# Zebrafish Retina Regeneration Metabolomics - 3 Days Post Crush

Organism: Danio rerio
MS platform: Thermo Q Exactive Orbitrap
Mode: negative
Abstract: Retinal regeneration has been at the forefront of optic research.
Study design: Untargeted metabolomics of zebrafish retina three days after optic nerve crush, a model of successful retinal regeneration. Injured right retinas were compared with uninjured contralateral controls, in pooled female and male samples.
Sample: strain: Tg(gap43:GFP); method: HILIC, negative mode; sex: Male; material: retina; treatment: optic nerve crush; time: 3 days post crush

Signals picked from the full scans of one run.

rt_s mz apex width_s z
287 282.085 1.4e7 5 1
287 565.177 1.4e6 5 1
289 116.928 2.6e7 10 1
289 89.023 4.1e6 4 -
290 194.906 4.9e6 14 -
290 160.936 1.5e6 4 -
291 116.928 2.6e7 4 1
294 103.039 6.7e6 4 1
295 130.087 4.9e6 16 1
296 155.001 2.5e6 21 -
296 217.003 2.4e6 19 1
297 222.135 7.7e6 5 1
298 119.034 5.1e6 17 -
299 103.039 6.5e6 5 -
299 136.107 3.5e6 8 -
299 115.920 3.4e6 3 -
301 172.957 4.2e6 17 -
302 208.935 1.7e6 8 -
303 218.103 1.1e7 5 1
303 89.023 8.1e6 4 -
303 218.111 2.2e6 6 1
303 287.995 1.8e6 13 1
303 232.096 1.6e6 6 -
304 136.107 6.3e7 8 1
304 116.928 1.5e7 4 -
304 135.103 2.5e6 10 1
305 158.939 4.9e6 6 -
306 252.074 1.8e6 6 1
307 263.098 3.3e6 4 1
307 281.108 2.0e6 4 1
308 89.023 2.0e8 6 1
309 90.027 5.5e6 4 -
312 158.939 4.3e6 10 -
312 243.968 2.4e6 16 1
312 187.042 1.4e6 5 1
313 116.928 1.8e7 7 -
314 89.023 1.9e8 4 1
315 89.023 2.0e8 4 1
317 217.003 1.4e6 9 -
318 89.023 1.8e8 7 1
319 90.027 5.6e6 7 -
320 171.027 2.7e6 18 1
320 121.029 2.1e6 8 -
321 116.928 2.1e7 4 -
321 194.906 7.0e6 14 -
321 158.939 6.1e6 4 -
321 262.990 2.7e6 18 1
321 217.003 1.7e6 10 -
322 201.038 9.6e6 15 1
322 235.974 2.0e6 14 1
323 115.039 1.5e6 24 1
324 158.988 1.7e7 3 1
325 187.001 2.2e7 5 1
325 142.974 1.8e7 5 1
325 157.994 1.6e7 4 -
325 158.994 3.4e6 4 1
325 156.987 2.8e6 5 -
325 548.900 2.3e6 4 -
325 452.921 1.8e6 5 -
325 382.956 1.5e6 5 1
326 352.946 1.6e7 5 1
326 254.968 1.6e7 5 1
326 450.923 6.1e6 5 -
326 156.987 2.9e6 4 -
326 156.994 1.9e6 4 -
328 141.016 2.0e7 12 -
328 286.979 6.0e6 3 -
328 119.034 5.4e6 19 -
328 221.985 4.4e6 3 -
328 201.038 2.6e6 3 -
329 124.006 3.5e8 6 1
329 275.109 1.4e7 7 -
329 269.089 2.8e6 7 -
331 249.022 2.6e7 5 1
331 310.092 1.1e7 5 1
331 125.010 8.7e6 5 -
331 185.076 7.7e6 5 -
331 158.939 7.0e6 8 1
331 285.002 5.6e6 4 1
331 125.006 2.9e6 5 -
331 124.009 2.8e6 5 1
331 79.956 2.7e6 5 -
331 223.933 2.6e6 5 -
331 499.053 1.8e6 5 -
331 304.072 1.7e6 5 1
331 334.082 1.7e6 5 1
331 125.004 1.5e6 5 -
331 179.056 1.4e6 5 1
331 245.098 1.4e6 4 -
331 92.033 1.4e6 6 -
332 131.034 2.3e7 4 -
332 128.034 1.4e7 4 1
332 116.928 4.8e6 6 -
332 314.120 3.7e6 4 -
332 146.045 3.6e6 4 -
332 271.005 3.1e6 5 -
332 206.010 1.9e6 7 1
334 119.034 5.2e6 8 -
335 89.023 3.0e7 4 -
335 201.038 5.9e6 3 -
